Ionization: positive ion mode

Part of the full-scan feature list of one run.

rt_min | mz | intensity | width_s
0.10 | 114.967 | 1.4e1 | 6
0.12 | 135.944 | 1.5e1 | 9
0.14 | 118.943 | 1.5e1 | 8
0.16 | 107.949 | 1.0e1 | 8
0.24 | 145.929 | 2.7e1 | 3
0.25 | 143.960 | 2.0e1 | 7
0.25 | 163.941 | 1.1e1 | 6
0.25 | 156.968 | 1.3e1 | 3
0.28 | 135.947 | 1.5e1 | 2
0.30 | 107.950 | 1.1e1 | 3
0.31 | 114.072 | 1.1e1 | 4
0.34 | 115.968 | 1.2e1 | 7
0.35 | 186.954 | 2.6e1 | 10
0.39 | 117.935 | 2.8e1 | 9
0.39 | 139.960 | 1.1e1 | 4
0.41 | 186.958 | 3.4e1 | 5
0.41 | 114.076 | 1.4e1 | 7
0.46 | 159.960 | 1.1e1 | 3
0.47 | 145.935 | 4.0e1 | 5
0.49 | 142.963 | 1.3e1 | 4
0.50 | 143.959 | 2.5e1 | 12
0.52 | 128.954 | 4.3e1 | 13
0.52 | 135.947 | 1.4e1 | 12
0.53 | 117.933 | 2.2e1 | 3
0.54 | 128.950 | 4.1e1 | 6
0.56 | 114.073 | 1.3e1 | 4
0.56 | 146.941 | 1.2e1 | 3
0.57 | 258.890 | 1.4e1 | 5
0.58 | 112.958 | 1.3e1 | 3
0.59 | 142.963 | 1.1e1 | 3
0.60 | 118.945 | 1.9e1 | 4
0.60 | 114.966 | 1.3e1 | 7
0.62 | 145.930 | 2.5e1 | 7
0.64 | 163.103 | 1.2e1 | 6
0.65 | 186.957 | 2.2e1 | 8
0.66 | 149.023 | 1.0e1 | 3
0.68 | 146.167 | 3.5e1 | 6
0.68 | 146.163 | 2.4e1 | 7
0.69 | 265.932 | 1.6e1 | 3
0.70 | 441.875 | 6.2e1 | 3
0.70 | 644.850 | 5.6e1 | 3
0.70 | 300.901 | 5.3e1 | 4
0.70 | 524.901 | 4.9e1 | 3
0.70 | 117.947 | 4.9e1 | 4
0.70 | 327.898 | 4.6e1 | 2
0.70 | 105.005 | 4.0e1 | 3
0.70 | 133.000 | 3.5e1 | 4
0.70 | 496.902 | 3.2e1 | 3
0.70 | 116.988 | 3.0e1 | 2
0.70 | 674.821 | 2.8e1 | 3
0.70 | 703.783 | 2.7e1 | 3
0.70 | 110.264 | 2.5e1 | 3
0.70 | 610.881 | 2.2e1 | 4
0.70 | 156.012 | 2.0e1 | 4
0.70 | 683.821 | 1.1e1 | 3
0.71 | 526.895 | 5.8e1 | 3
0.71 | 296.942 | 5.5e1 | 3
0.71 | 555.855 | 4.9e1 | 3
0.71 | 701.792 | 4.8e1 | 3
0.71 | 256.943 | 4.7e1 | 3
0.71 | 301.900 | 4.2e1 | 4
0.71 | 529.865 | 3.4e1 | 3
0.71 | 481.854 | 3.1e1 | 3
0.71 | 152.040 | 2.8e1 | 4
0.71 | 297.947 | 2.6e1 | 4
0.71 | 123.043 | 2.5e1 | 5
0.71 | 482.857 | 2.0e1 | 3
0.71 | 145.941 | 1.9e1 | 3
0.71 | 870.821 | 1.7e1 | 3
0.71 | 512.811 | 1.5e1 | 3
0.72 | 269.951 | 4.5e1 | 4
0.73 | 100.025 | 5.0e1 | 3
0.73 | 158.968 | 1.9e1 | 3
0.73 | 149.954 | 1.9e1 | 4
0.77 | 1166.467 | 6.8e1 | 3
0.77 | 1368.367 | 6.5e1 | 3
0.77 | 678.709 | 5.3e1 | 3
0.77 | 989.543 | 3.7e1 | 3
0.77 | 594.752 | 2.7e1 | 4
0.78 | 1334.373 | 4.8e1 | 2
0.78 | 1165.456 | 4.7e1 | 3
0.78 | 1014.538 | 4.6e1 | 2
0.78 | 530.757 | 4.2e1 | 3
0.79 | 1204.404 | 7.0e1 | 2
0.79 | 1198.462 | 6.0e1 | 3
0.79 | 999.523 | 5.5e1 | 3
0.79 | 1089.486 | 5.3e1 | 3
0.79 | 1083.483 | 5.2e1 | 2
0.79 | 950.556 | 5.0e1 | 4
0.79 | 1215.409 | 4.8e1 | 4
0.79 | 1374.347 | 4.6e1 | 2
0.79 | 360.828 | 4.2e1 | 3
0.79 | 1378.345 | 4.2e1 | 2
0.80 | 448.746 | 5.5e1 | 3
0.85 | 298.995 | 4.1e1 | 3
0.85 | 258.110 | 7.1e1 | 3
0.85 | 131.052 | 6.3e1 | 3
0.85 | 581.930 | 1.4e1 | 3
0.85 | 446.009 | 1.2e1 | 3
0.86 | 159.074 | 6.5e1 | 2
0.86 | 215.023 | 5.6e1 | 4
0.87 | 114.973 | 1.0e1 | 4
0.88 | 202.952 | 2.1e1 | 4
0.89 | 249.034 | 6.3e1 | 2
0.90 | 159.051 | 5.7e1 | 2
0.90 | 149.057 | 3.4e1 | 7
0.90 | 166.916 | 1.3e1 | 5
0.90 | 382.084 | 5.1e1 | 2
0.93 | 462.184 | 4.5e1 | 7
0.93 | 708.207 | 3.3e1 | 7
0.93 | 264.015 | 2.7e1 | 3
0.94 | 364.079 | 6.0e1 | 3
0.94 | 869.253 | 3.5e1 | 3
0.94 | 101.023 | 2.1e1 | 4
0.95 | 307.097 | 6.8e1 | 3
0.95 | 1027.364 | 6.1e1 | 2
0.95 | 900.192 | 5.2e1 | 3
0.95 | 1569.485 | 2.5e1 | 4
0.95 | 1296.875 | 1.4e1 | 3
0.96 | 783.197 | 4.2e1 | 6
0.96 | 1054.323 | 4.1e1 | 3
0.96 | 115.040 | 3.7e1 | 6
0.96 | 441.103 | 3.5e1 | 4
0.96 | 1757.509 | 1.0e1 | 4
0.96 | 1080.264 | 5.8e1 | 5
0.96 | 1750.557 | 5.5e1 | 4
0.96 | 696.227 | 4.9e1 | 3
0.96 | 261.039 | 4.8e1 | 4
0.96 | 867.791 | 3.1e1 | 4
0.96 | 1579.983 | 2.7e1 | 3
0.96 | 1081.286 | 2.7e1 | 5
0.97 | 414.049 | 5.2e1 | 5
0.97 | 360.148 | 5.0e1 | 6
0.97 | 475.178 | 3.7e1 | 4
0.97 | 120.068 | 2.3e1 | 4
0.97 | 542.641 | 2.1e1 | 4
0.98 | 397.044 | 4.0e1 | 7
0.98 | 799.120 | 3.3e1 | 4
0.98 | 337.089 | 2.4e1 | 4
0.98 | 1544.335 | 1.9e1 | 3
0.98 | 774.143 | 1.5e1 | 4
0.98 | 1558.315 | 1.5e1 | 3
0.99 | 836.120 | 4.9e1 | 5
0.99 | 1202.228 | 2.1e1 | 3
1.00 | 797.128 | 6.1e1 | 5
1.00 | 776.113 | 5.9e1 | 4
1.00 | 775.135 | 5.5e1 | 5
1.00 | 837.129 | 4.5e1 | 7
1.00 | 265.017 | 3.5e1 | 9
1.00 | 531.061 | 3.3e1 | 4
1.00 | 433.016 | 2.7e1 | 5
1.00 | 875.089 | 1.8e1 | 4
1.00 | 533.082 | 1.4e1 | 6
1.00 | 143.030 | 1.3e1 | 5
1.01 | 859.116 | 5.6e1 | 6
1.01 | 499.114 | 2.7e1 | 3
1.01 | 553.051 | 2.4e1 | 3
1.01 | 530.050 | 1.7e1 | 5
1.01 | 861.137 | 1.7e1 | 4
1.01 | 518.021 | 1.0e1 | 3
1.02 | 275.997 | 6.9e1 | 2
1.02 | 370.078 | 2.1e1 | 5
1.02 | 324.021 | 2.1e1 | 6
1.03 | 495.017 | 3.8e1 | 7
1.03 | 378.026 | 1.2e1 | 5
1.04 | 397.037 | 4.2e1 | 7
1.04 | 230.984 | 2.0e1 | 6
1.06 | 189.036 | 2.0e1 | 6
1.07 | 495.008 | 3.3e1 | 8
1.07 | 134.042 | 2.7e1 | 7
1.07 | 264.017 | 2.3e1 | 4
1.07 | 145.049 | 2.6e1 | 7
1.07 | 368.010 | 2.0e1 | 6
1.08 | 603.079 | 1.2e1 | 5
1.08 | 106.044 | 1.1e1 | 5
1.09 | 277.032 | 6.1e1 | 5
1.10 | 230.990 | 1.4e1 | 5
1.11 | 157.015 | 2.4e1 | 8
1.11 | 366.110 | 1.1e1 | 4
1.12 | 277.969 | 6.5e1 | 4
1.13 | 334.975 | 1.3e1 | 6
1.14 | 139.040 | 3.5e1 | 6
1.14 | 185.005 | 2.6e1 | 4
1.14 | 362.995 | 2.5e1 | 6
1.14 | 129.016 | 1.6e1 | 3
1.15 | 486.033 | 1.9e1 | 4
1.15 | 738.146 | 1.2e1 | 6
1.15 | 101.023 | 1.1e1 | 3
1.18 | 277.023 | 4.6e1 | 3
1.18 | 115.039 | 2.2e1 | 10
1.19 | 145.953 | 1.1e1 | 4
1.20 | 219.099 | 1.3e1 | 4
1.20 | 175.120 | 1.1e1 | 4
1.20 | 116.070 | 1.0e1 | 5
1.21 | 134.045 | 1.3e1 | 6
1.22 | 514.128 | 3.2e1 | 3
1.22 | 305.996 | 2.4e1 | 3
1.22 | 113.962 | 2.4e1 | 6
1.23 | 128.950 | 3.0e1 | 4
1.23 | 143.034 | 1.7e1 | 4
1.24 | 143.957 | 1.2e1 | 9
1.25 | 306.005 | 2.0e1 | 5
1.26 | 738.134 | 1.1e1 | 5
1.27 | 275.987 | 5.6e1 | 5
1.27 | 114.968 | 1.2e1 | 4
1.28 | 460.200 | 6.7e1 | 4
1.28 | 396.036 | 5.0e1 | 5
1.28 | 365.104 | 3.2e1 | 5
1.28 | 433.025 | 1.4e1 | 5
1.29 | 397.043 | 2.8e1 | 4
1.30 | 109.028 | 3.2e1 | 3
1.31 | 136.062 | 3.0e1 | 4
1.31 | 306.012 | 1.6e1 | 5
1.31 | 145.046 | 1.5e1 | 5
1.32 | 152.059 | 1.4e1 | 5
1.33 | 124.039 | 3.1e1 | 3
1.34 | 189.040 | 2.5e1 | 13
1.34 | 143.960 | 1.0e1 | 7
1.35 | 141.959 | 5.1e1 | 20
1.35 | 465.001 | 1.0e1 | 4
1.36 | 113.966 | 3.8e1 | 6
1.36 | 113.021 | 2.6e1 | 4
1.36 | 130.967 | 2.6e1 | 7
1.36 | 365.110 | 2.1e1 | 5
1.37 | 143.037 | 2.3e1 | 6
1.38 | 227.013 | 2.3e1 | 4
1.38 | 141.017 | 2.1e1 | 3
1.38 | 382.074 | 1.9e1 | 4
1.39 | 433.969 | 1.9e1 | 4
1.39 | 145.930 | 1.0e1 | 6
1.40 | 322.085 | 2.6e1 | 8
1.40 | 465.971 | 2.0e1 | 6
1.40 | 260.974 | 1.4e1 | 5
1.40 | 277.026 | 3.3e1 | 4
1.41 | 269.975 | 1.8e1 | 6
1.42 | 469.961 | 1.2e1 | 4
1.43 | 158.959 | 3.5e1 | 6
1.43 | 104.052 | 3.3e1 | 5
1.43 | 102.054 | 1.5e1 | 3
1.44 | 143.964 | 1.2e1 | 4
1.46 | 542.072 | 2.5e1 | 4
1.47 | 463.990 | 3.9e1 | 4
1.47 | 428.044 | 2.7e1 | 5
1.48 | 405.983 | 7.0e1 | 3
1.48 | 227.016 | 5.8e1 | 3
1.49 | 244.994 | 1.9e1 | 4
1.49 | 643.165 | 1.9e1 | 3
1.49 | 175.117 | 1.1e1 | 5
1.49 | 114.078 | 1.1e1 | 6
1.50 | 157.016 | 5.1e1 | 5
1.50 | 175.024 | 2.6e1 | 6
1.50 | 588.061 | 2.5e1 | 4
1.50 | 674.199 | 1.6e1 | 3
1.51 | 111.007 | 5.5e1 | 3
1.51 | 201.958 | 3.5e1 | 4
1.51 | 335.942 | 3.3e1 | 5
1.51 | 189.118 | 1.7e1 | 5
1.51 | 147.078 | 1.3e1 | 3
1.51 | 215.013 | 2.1e1 | 4
1.53 | 261.050 | 1.7e1 | 4
1.54 | 104.110 | 1.5e1 | 4
1.55 | 114.968 | 1.2e1 | 4
1.56 | 277.027 | 2.1e1 | 8
1.56 | 145.932 | 1.9e1 | 4
1.58 | 128.954 | 3.1e1 | 17
1.58 | 112.960 | 1.2e1 | 7
1.60 | 170.083 | 1.5e1 | 8
1.62 | 130.966 | 3.4e1 | 18
1.63 | 128.951 | 3.3e1 | 3
1.63 | 275.984 | 2.2e1 | 3
1.64 | 139.963 | 1.1e1 | 3
1.65 | 141.958 | 5.8e1 | 20
1.66 | 396.023 | 1.1e1 | 6
1.68 | 186.961 | 1.6e1 | 6
1.68 | 121.065 | 1.3e1 | 5
1.70 | 124.044 | 1.6e1 | 6
1.70 | 101.026 | 1.2e1 | 3
1.71 | 166.055 | 2.7e1 | 6
1.72 | 124.048 | 2.0e1 | 7
1.73 | 163.097 | 1.3e1 | 6
1.73 | 322.586 | 2.8e1 | 6
1.73 | 127.039 | 2.1e1 | 10
1.74 | 148.060 | 1.2e1 | 4
1.74 | 290.573 | 1.1e1 | 3
1.75 | 128.954 | 3.6e1 | 8
1.76 | 117.937 | 1.9e1 | 18
1.77 | 141.962 | 6.4e1 | 10
1.77 | 514.124 | 2.3e1 | 3
1.80 | 130.050 | 6.9e1 | 9
1.80 | 114.967 | 1.6e1 | 5
1.81 | 514.134 | 3.4e1 | 4
1.81 | 130.973 | 3.2e1 | 4
1.81 | 348.075 | 1.0e1 | 3
1.81 | 112.959 | 1.0e1 | 6
1.83 | 330.062 | 6.0e1 | 4
1.83 | 128.951 | 3.2e1 | 6
1.83 | 333.142 | 2.8e1 | 3
1.86 | 229.156 | 4.2e1 | 5
1.86 | 205.036 | 3.5e1 | 2
1.86 | 261.069 | 1.1e1 | 5
1.87 | 147.043 | 6.5e1 | 4
1.87 | 538.127 | 1.7e1 | 5
1.88 | 166.059 | 5.0e1 | 3
1.88 | 119.050 | 4.0e1 | 4
1.88 | 355.077 | 2.9e1 | 5
1.89 | 290.984 | 4.2e1 | 3
1.89 | 450.198 | 1.4e1 | 2
1.89 | 114.969 | 1.1e1 | 3
1.89 | 189.954 | 4.7e1 | 4
1.89 | 152.058 | 3.4e1 | 2
1.89 | 275.565 | 1.6e1 | 4
1.91 | 221.089 | 1.5e1 | 3
1.92 | 170.045 | 5.3e1 | 3
1.93 | 148.054 | 1.0e1 | 4
1.94 | 205.035 | 2.6e1 | 3
1.94 | 117.933 | 1.2e1 | 4
1.98 | 121.064 | 2.4e1 | 3
1.99 | 270.108 | 2.4e1 | 3
1.99 | 117.938 | 1.5e1 | 3
2.00 | 219.136 | 1.4e1 | 3
2.00 | 169.007 | 1.4e1 | 4
2.01 | 128.951 | 3.5e1 | 10
2.01 | 702.122 | 1.5e1 | 2
2.02 | 143.956 | 1.1e1 | 6
2.03 | 186.961 | 2.7e1 | 8
2.04 | 112.957 | 1.0e1 | 9
2.11 | 145.928 | 1.2e1 | 3
2.12 | 114.975 | 1.7e1 | 10
2.12 | 171.024 | 1.2e1 | 5
2.13 | 128.952 | 5.0e1 | 27
2.14 | 171.029 | 1.3e1 | 5
2.15 | 141.960 | 6.1e1 | 15
2.15 | 186.958 | 2.5e1 | 9
2.17 | 202.959 | 1.1e1 | 7
2.18 | 307.072 | 1.1e1 | 8
2.18 | 112.953 | 1.0e1 | 5
2.19 | 141.959 | 4.6e1 | 15
2.19 | 145.935 | 1.7e1 | 5
2.20 | 111.972 | 1.1e1 | 3
2.22 | 111.018 | 1.4e1 | 5
2.23 | 114.072 | 1.2e1 | 4
2.25 | 112.960 | 1.2e1 | 4
2.27 | 117.936 | 1.6e1 | 7
2.27 | 203.141 | 1.9e1 | 3
2.30 | 538.127 | 1.5e1 | 3
2.31 | 113.965 | 6.0e1 | 30
2.31 | 145.932 | 1.6e1 | 6
2.33 | 186.958 | 2.7e1 | 9
2.33 | 111.986 | 1.2e1 | 4
2.33 | 143.959 | 1.1e1 | 3
2.36 | 111.019 | 1.6e1 | 5
2.37 | 112.961 | 1.4e1 | 9
2.37 | 111.981 | 1.1e1 | 5
2.38 | 111.022 | 2.2e1 | 3
2.38 | 179.056 | 1.4e1 | 4
2.38 | 203.055 | 1.4e1 | 5
2.40 | 112.955 | 1.1e1 | 6
2.41 | 117.935 | 1.1e1 | 4
2.44 | 141.961 | 4.9e1 | 7
2.44 | 169.051 | 3.2e1 | 2
2.45 | 187.061 | 1.4e1 | 5
2.47 | 159.960 | 1.0e1 | 9
2.49 | 117.930 | 1.0e1 | 6
2.49 | 115.967 | 1.0e1 | 2
2.50 | 111.016 | 1.3e1 | 5
2.51 | 189.960 | 2.0e1 | 5
2.54 | 128.954 | 5.0e1 | 2
2.57 | 115.961 | 1.2e1 | 5
2.59 | 137.059 | 4.9e1 | 3
2.59 | 158.002 | 1.1e1 | 6
2.60 | 434.160 | 2.2e1 | 5
2.61 | 114.973 | 1.4e1 | 3
2.62 | 113.965 | 5.6e1 | 23
2.65 | 137.021 | 1.2e1 | 3
2.66 | 195.119 | 1.6e1 | 3
2.66 | 382.166 | 1.1e1 | 3
2.67 | 139.035 | 1.1e1 | 4
2.70 | 186.957 | 3.3e1 | 18
2.71 | 114.970 | 1.4e1 | 6
2.71 | 422.169 | 1.4e1 | 4
2.78 | 159.029 | 2.3e1 | 3
2.78 | 308.098 | 1.6e1 | 4
2.81 | 158.003 | 1.4e1 | 4
2.85 | 259.044 | 5.2e1 | 4
2.87 | 112.014 | 1.1e1 | 8
2.88 | 112.960 | 1.4e1 | 8
2.89 | 114.972 | 1.6e1 | 14
2.93 | 186.958 | 3.5e1 | 3
2.99 | 113.965 | 6.2e1 | 71
2.99 | 115.964 | 1.6e1 | 7
2.99 | 186.955 | 3.8e1 | 7
2.99 | 100.506 | 1.2e1 | 7
3.03 | 159.961 | 1.1e1 | 6
3.04 | 298.099 | 6.7e1 | 3
3.04 | 128.952 | 4.9e1 | 8
3.06 | 130.967 | 5.8e1 | 75
3.08 | 128.956 | 4.8e1 | 4
3.08 | 100.509 | 1.2e1 | 6
3.09 | 231.171 | 2.4e1 | 3
3.09 | 117.942 | 1.1e1 | 6
